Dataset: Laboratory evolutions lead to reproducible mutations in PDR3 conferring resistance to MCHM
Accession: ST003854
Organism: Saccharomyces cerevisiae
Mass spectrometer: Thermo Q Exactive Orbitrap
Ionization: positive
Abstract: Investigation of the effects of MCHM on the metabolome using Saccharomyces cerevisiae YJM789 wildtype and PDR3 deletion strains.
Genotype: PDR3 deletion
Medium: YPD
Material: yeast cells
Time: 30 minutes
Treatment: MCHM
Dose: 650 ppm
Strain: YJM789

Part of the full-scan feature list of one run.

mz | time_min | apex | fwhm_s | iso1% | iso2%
376.183 | 2.10 | 1.8e6 | 3 | - | -
431.225 | 2.10 | 1.7e6 | 3 | - | -
388.183 | 2.10 | 1.7e6 | 5 | 15 | -
501.231 | 2.10 | 9.7e5 | 3 | - | -
441.738 | 2.10 | 5.6e5 | 3 | - | -
592.784 | 2.10 | 5.4e5 | 4 | - | -
331.162 | 2.10 | 5.1e5 | 11 | - | -
606.286 | 2.10 | 4.3e5 | 3 | - | -
450.256 | 2.10 | 2.9e5 | 3 | - | -
720.367 | 2.10 | 1.7e5 | 3 | - | -
83.039 | 2.10 | 1.4e5 | 11 | - | -
180.087 | 2.11 | 2.4e6 | 5 | 7 | -
267.172 | 2.11 | 1.5e6 | 39 | 13 | -
506.192 | 2.11 | 1.3e6 | 3 | - | -
385.170 | 2.11 | 1.3e6 | 3 | - | -
306.094 | 2.11 | 1.1e6 | 4 | - | -
249.072 | 2.11 | 9.4e5 | 4 | - | -
642.309 | 2.11 | 6.2e5 | 4 | 28 | -
496.265 | 2.11 | 5.7e5 | 4 | 52 | -
193.089 | 2.11 | 5.3e5 | 3 | - | -
550.119 | 2.11 | 5.2e5 | 3 | - | -
113.518 | 2.11 | 3.3e5 | 28 | - | -
114.517 | 2.11 | 1.9e5 | 25 | - | -
421.193 | 2.11 | 1.1e5 | 3 | - | -
173.021 | 2.11 | 8.7e4 | 8 | - | -
487.252 | 2.12 | 1.5e6 | 3 | 20 | -
315.167 | 2.12 | 1.5e6 | 3 | - | -
417.198 | 2.12 | 7.7e5 | 3 | - | -
299.172 | 2.12 | 7.0e5 | 4 | - | -
294.112 | 2.12 | 5.9e5 | 5 | - | -
333.141 | 2.12 | 5.8e5 | 4 | - | -
217.082 | 2.12 | 4.1e5 | 4 | - | -
377.167 | 2.12 | 4.1e5 | 5 | - | -
387.188 | 2.12 | 2.6e5 | 5 | - | -
264.108 | 2.12 | 2.4e5 | 13 | - | -
335.074 | 2.12 | 2.3e5 | 5 | - | -
359.193 | 2.12 | 1.8e5 | 4 | - | -
126.055 | 2.12 | 1.5e5 | 32 | - | -
328.106 | 2.12 | 1.5e5 | 3 | - | -
531.242 | 2.14 | 2.5e6 | 3 | - | -
712.363 | 2.14 | 2.3e6 | 4 | 37 | -
602.279 | 2.14 | 1.8e6 | 6 | - | -
145.061 | 2.14 | 1.5e6 | 4 | - | -
705.321 | 2.14 | 1.4e6 | 3 | 38 | -
400.194 | 2.14 | 1.2e6 | 3 | 18 | -
285.167 | 2.14 | 1.0e6 | 3 | - | -
487.215 | 2.14 | 9.0e5 | 6 | 22 | -
164.075 | 2.14 | 8.8e5 | 6 | - | -
734.345 | 2.14 | 5.2e5 | 3 | - | -
474.220 | 2.14 | 4.6e5 | 4 | - | -
375.151 | 2.14 | 4.2e5 | 3 | - | -
278.135 | 2.14 | 4.2e5 | 5 | - | -
742.374 | 2.14 | 3.0e5 | 3 | - | -
334.125 | 2.14 | 3.0e5 | 3 | - | -
345.141 | 2.14 | 2.6e5 | 6 | - | -
710.347 | 2.14 | 2.3e5 | 3 | - | -
572.268 | 2.14 | 1.6e5 | 3 | - | -
281.080 | 2.14 | 1.5e5 | 5 | - | -
134.081 | 2.14 | 1.2e5 | 21 | - | -
579.245 | 2.15 | 1.8e6 | 3 | 22 | -
603.282 | 2.15 | 1.6e6 | 4 | 24 | -
164.092 | 2.15 | 1.5e6 | 3 | - | -
309.130 | 2.15 | 6.1e5 | 6 | - | -
358.172 | 2.15 | 6.0e5 | 4 | - | -
302.144 | 2.15 | 5.9e5 | 4 | - | -
625.263 | 2.15 | 4.7e5 | 4 | - | -
641.326 | 2.15 | 4.3e5 | 2 | - | -
697.352 | 2.15 | 4.1e5 | 2 | - | -
356.685 | 2.15 | 3.4e5 | 3 | - | -
70.066 | 2.15 | 3.0e5 | 4 | - | -
373.172 | 2.15 | 2.8e5 | 5 | - | -
360.188 | 2.15 | 2.3e5 | 12 | - | -
425.215 | 2.15 | 1.3e5 | 22 | - | -
183.989 | 2.15 | 1.1e5 | 22 | - | -
256.091 | 2.15 | 9.6e4 | 5 | - | -
613.295 | 2.16 | 2.3e6 | 3 | 34 | -
266.124 | 2.16 | 2.0e6 | 3 | - | -
187.072 | 2.16 | 1.2e6 | 4 | - | -
315.077 | 2.16 | 7.0e5 | 4 | 20 | -
319.125 | 2.16 | 6.4e5 | 5 | - | -
524.776 | 2.16 | 6.3e5 | 4 | 53 | -
344.156 | 2.16 | 5.6e5 | 3 | - | -
211.629 | 2.16 | 5.5e5 | 3 | - | -
226.080 | 2.16 | 5.4e5 | 3 | - | -
320.146 | 2.16 | 3.1e5 | 3 | - | -
476.199 | 2.16 | 2.5e5 | 5 | - | -
350.156 | 2.16 | 2.5e5 | 3 | - | -
541.262 | 2.16 | 2.0e5 | 4 | - | -
629.147 | 2.16 | 1.4e5 | 3 | - | -
612.074 | 2.16 | 1.4e5 | 5 | - | -
158.064 | 2.16 | 1.1e5 | 12 | - | -
98.072 | 2.16 | 9.9e4 | 14 | - | -
220.082 | 2.18 | 2.1e6 | 6 | - | -
238.092 | 2.18 | 1.9e6 | 6 | - | -
140.011 | 2.18 | 1.9e6 | 51 | - | -
414.199 | 2.18 | 1.7e6 | 4 | 12 | -
600.781 | 2.18 | 1.6e6 | 3 | 56 | -
511.252 | 2.18 | 1.0e6 | 4 | 28 | -
268.103 | 2.18 | 9.0e5 | 6 | - | -
353.157 | 2.18 | 6.8e5 | 3 | - | -
